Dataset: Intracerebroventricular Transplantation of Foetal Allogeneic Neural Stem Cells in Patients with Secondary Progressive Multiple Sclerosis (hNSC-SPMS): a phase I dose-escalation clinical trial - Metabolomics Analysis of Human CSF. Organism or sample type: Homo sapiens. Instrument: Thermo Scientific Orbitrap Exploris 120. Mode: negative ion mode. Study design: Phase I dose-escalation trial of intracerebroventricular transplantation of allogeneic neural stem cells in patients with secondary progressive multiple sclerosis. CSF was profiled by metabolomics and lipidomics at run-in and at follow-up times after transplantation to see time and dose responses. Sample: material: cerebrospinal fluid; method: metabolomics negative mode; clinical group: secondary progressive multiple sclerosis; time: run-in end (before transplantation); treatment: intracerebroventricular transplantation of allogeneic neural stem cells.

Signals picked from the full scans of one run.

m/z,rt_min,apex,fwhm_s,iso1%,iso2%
342.176,2.45,1.5e5,4,-,-
445.354,2.45,1.0e6,4,30,-
242.056,2.45,7.0e5,3,-,-
156.945,2.45,4.9e5,13,-,-
483.041,2.45,3.5e5,1,-,-
433.067,2.46,7.7e5,2,-,-
523.062,2.46,7.1e5,3,43,30
228.966,2.46,6.5e5,1,-,-
523.117,2.46,5.6e5,1,-,-
302.005,2.46,3.7e5,1,-,-
303.003,2.46,3.1e5,2,-,-
773.204,2.46,2.9e5,4,-,-
581.031,2.46,2.1e5,1,-,-
953.122,2.46,1.6e5,5,-,-
407.257,2.46,6.0e5,2,-,-
112.988,2.46,2.2e5,5,-,-
349.055,2.46,1.8e5,6,-,-
583.083,2.46,1.7e5,2,-,-
147.959,2.46,1.6e5,4,-,-
423.306,2.46,1.6e5,2,-,-
168.989,2.46,1.4e5,3,-,-
431.338,2.46,5.1e5,3,-,-
857.092,2.46,3.3e5,2,83,96
506.051,2.46,2.6e5,3,-,-
432.305,2.46,1.9e5,2,-,-
529.466,2.47,2.9e5,1,-,-
819.137,2.47,1.3e5,1,-,-
805.579,2.47,8.8e4,6,-,-
299.259,2.47,5.4e5,2,-,-
822.116,2.47,1.6e5,1,-,-
93.021,2.47,1.2e5,7,-,-
655.159,2.47,1.1e5,4,-,-
731.067,2.48,9.0e5,5,69,49
659.027,2.48,2.0e5,2,-,-
277.184,2.48,1.4e5,6,-,-
946.182,2.48,1.1e5,4,-,-
279.164,2.48,1.0e5,6,-,-
672.100,2.48,9.8e4,2,-,-
316.057,2.48,3.8e5,2,-,-
317.055,2.48,3.3e5,2,-,-
785.054,2.48,2.2e5,1,49,78
507.049,2.48,1.2e5,5,-,-
792.531,2.48,1.1e5,6,-,-
831.595,2.48,1.0e5,6,-,-
224.803,2.48,6.5e4,3,-,-
450.093,2.49,4.0e5,2,31,29
561.036,2.49,3.1e5,2,-,-
371.066,2.49,3.1e5,3,-,-
357.068,2.49,2.6e5,1,-,-
301.041,2.49,2.1e5,1,-,-
775.202,2.49,2.0e5,2,72,35
467.123,2.49,1.6e5,3,-,-
828.576,2.49,9.3e4,3,-,-
597.368,2.49,8.6e4,5,-,-
750.544,2.49,8.4e4,4,-,-
291.200,2.49,7.8e4,6,-,-
617.482,2.49,7.5e4,1,-,-
427.067,2.49,5.6e5,2,-,-
101.024,2.49,2.0e5,7,-,-
463.113,2.49,1.6e5,2,-,-
366.217,2.49,1.5e5,2,-,-
840.576,2.49,1.3e5,6,-,-
693.302,2.49,1.1e5,1,-,-
842.591,2.49,1.1e5,6,-,-
474.388,2.49,9.4e4,4,-,-
509.010,2.49,7.8e4,1,-,-
344.175,2.49,7.5e4,2,-,-
367.215,2.50,2.2e5,6,-,-
788.544,2.50,1.8e5,6,-,-
477.129,2.50,1.4e5,2,-,-
160.038,2.50,1.1e5,6,-,-
118.918,2.50,8.1e4,2,-,-
673.098,2.50,8.1e4,3,-,-
724.528,2.50,7.1e4,3,-,-
851.493,2.50,6.9e4,3,-,-
956.151,2.50,6.9e4,5,-,-
403.289,2.50,2.0e5,4,-,-
269.212,2.50,1.5e5,2,-,-
521.137,2.50,8.3e4,2,-,-
351.052,2.50,8.1e4,3,-,-
348.203,2.50,7.0e4,3,-,-
934.128,2.50,6.4e4,4,-,-
535.135,2.50,6.3e4,2,-,-
877.509,2.50,6.0e4,3,-,-
357.014,2.51,1.1e6,3,23,18
445.085,2.51,7.2e5,3,38,-
425.185,2.51,5.1e5,6,20,-
366.223,2.51,5.1e5,5,-,-
271.228,2.51,3.3e5,2,-,-
487.034,2.51,2.7e5,2,-,-
565.109,2.51,2.0e5,2,42,-
869.610,2.51,1.1e5,6,-,-
613.076,2.51,9.5e4,1,-,-
444.245,2.51,9.0e4,5,-,-
173.046,2.51,8.5e4,4,-,-
171.139,2.51,7.8e4,5,-,-
559.039,2.51,6.8e5,1,39,-
510.060,2.51,3.5e5,2,37,-
65.015,2.51,3.5e5,6,-,-
368.265,2.51,3.2e5,5,-,-
451.058,2.51,2.7e5,2,-,-
672.149,2.51,2.5e5,2,48,30
306.197,2.51,2.2e5,5,-,-
725.106,2.51,1.6e5,1,-,-
129.056,2.51,1.4e5,6,-,-
562.036,2.51,1.4e5,3,-,-
586.058,2.51,1.3e5,1,-,-
761.581,2.51,1.0e5,6,-,-
571.111,2.51,6.3e4,4,-,-
821.136,2.51,6.3e4,2,-,-
277.130,2.51,2.7e5,1,-,-
259.119,2.51,2.7e5,2,-,-
537.114,2.51,2.5e5,2,29,-
385.146,2.51,2.0e5,1,-,-
723.108,2.51,1.8e5,1,-,-
118.016,2.51,1.2e5,6,-,-
701.594,2.51,7.0e4,5,-,-
820.138,2.51,6.8e4,3,-,-
132.868,2.52,1.0e6,4,-,-
263.202,2.52,6.7e5,1,-,-
579.125,2.52,5.0e5,3,48,31
226.007,2.52,3.5e5,3,-,-
227.005,2.52,2.4e5,3,-,-
943.185,2.52,1.4e5,6,-,-
611.384,2.52,1.2e5,5,-,-
574.091,2.52,1.0e5,2,-,-
747.566,2.52,9.7e4,5,-,-
149.061,2.52,9.0e4,5,-,-
855.595,2.52,8.9e4,4,-,-
133.992,2.52,7.5e4,4,-,-
715.126,2.52,6.4e4,2,-,-
709.056,2.52,6.2e4,2,-,-
555.481,2.52,4.9e5,1,39,-
597.081,2.52,4.4e5,1,43,26
669.120,2.52,3.3e5,3,60,31
633.058,2.52,2.5e5,1,42,102
299.202,2.52,1.4e5,1,-,-
922.491,2.52,7.5e4,3,-,-
461.116,2.53,2.6e5,9,-,-
672.118,2.53,7.5e4,2,-,-
449.294,2.53,3.0e5,5,-,-
221.121,2.53,2.6e5,6,-,-
352.207,2.53,2.3e5,5,-,-
445.239,2.53,1.9e5,7,-,-
707.095,2.53,1.7e5,3,45,-
340.203,2.53,1.3e5,5,-,-
329.288,2.53,1.3e5,4,-,-
945.183,2.53,1.2e5,6,-,-
407.157,2.53,1.0e5,2,-,-
485.271,2.53,1.0e5,4,-,-
159.066,2.53,8.5e4,5,-,-
115.921,2.53,7.1e4,4,-,-
341.174,2.54,1.3e6,6,12,41
519.391,2.54,8.7e5,8,33,-
136.892,2.54,5.6e5,3,-,-
265.148,2.54,4.8e5,20,-,-
417.341,2.54,4.8e5,6,29,-
136.863,2.54,3.5e5,2,-,-
595.102,2.54,3.1e5,1,56,38
536.381,2.54,2.9e5,5,32,-
573.091,2.54,2.7e5,3,-,-
473.385,2.54,2.6e5,5,-,-
818.592,2.54,2.5e5,5,-,-
135.895,2.54,2.4e5,1,-,-
705.097,2.54,2.1e5,3,-,-
593.373,2.54,2.1e5,6,-,-
403.325,2.54,1.9e5,6,-,-
874.491,2.54,1.8e5,6,-,-
585.528,2.54,1.6e5,2,-,-
864.576,2.54,1.5e5,6,-,-
587.339,2.54,1.5e5,4,-,-
470.261,2.54,1.4e5,2,-,-
902.522,2.54,1.4e5,2,-,-
579.357,2.54,1.3e5,4,-,-
441.263,2.54,1.2e5,2,-,-
393.105,2.54,1.2e5,2,-,-
299.099,2.54,1.1e5,6,-,-
284.268,2.54,1.1e5,5,-,-
140.986,2.54,9.7e4,5,-,-
391.289,2.54,9.3e4,2,-,-
115.040,2.54,8.8e4,5,-,-
157.123,2.54,8.6e4,5,-,-
405.304,2.54,8.0e4,3,-,-
617.482,2.54,7.4e4,2,-,-
792.555,2.54,5.9e4,3,-,-
575.070,2.54,1.3e6,1,44,56
557.060,2.54,1.1e6,1,42,58
602.089,2.54,4.0e5,1,-,-
659.081,2.54,3.8e5,1,31,25
377.004,2.54,2.9e5,1,-,-
805.105,2.54,2.4e5,3,63,-
645.065,2.54,2.1e5,1,-,-
593.122,2.54,1.0e5,6,-,-
944.185,2.54,9.4e4,4,-,-
957.152,2.54,8.6e4,3,-,-
227.202,2.54,6.5e4,4,-,-
455.267,2.54,6.5e4,2,-,-
543.481,2.55,1.6e5,1,-,-
539.093,2.55,1.4e5,1,-,-
127.897,2.55,1.1e5,5,-,-
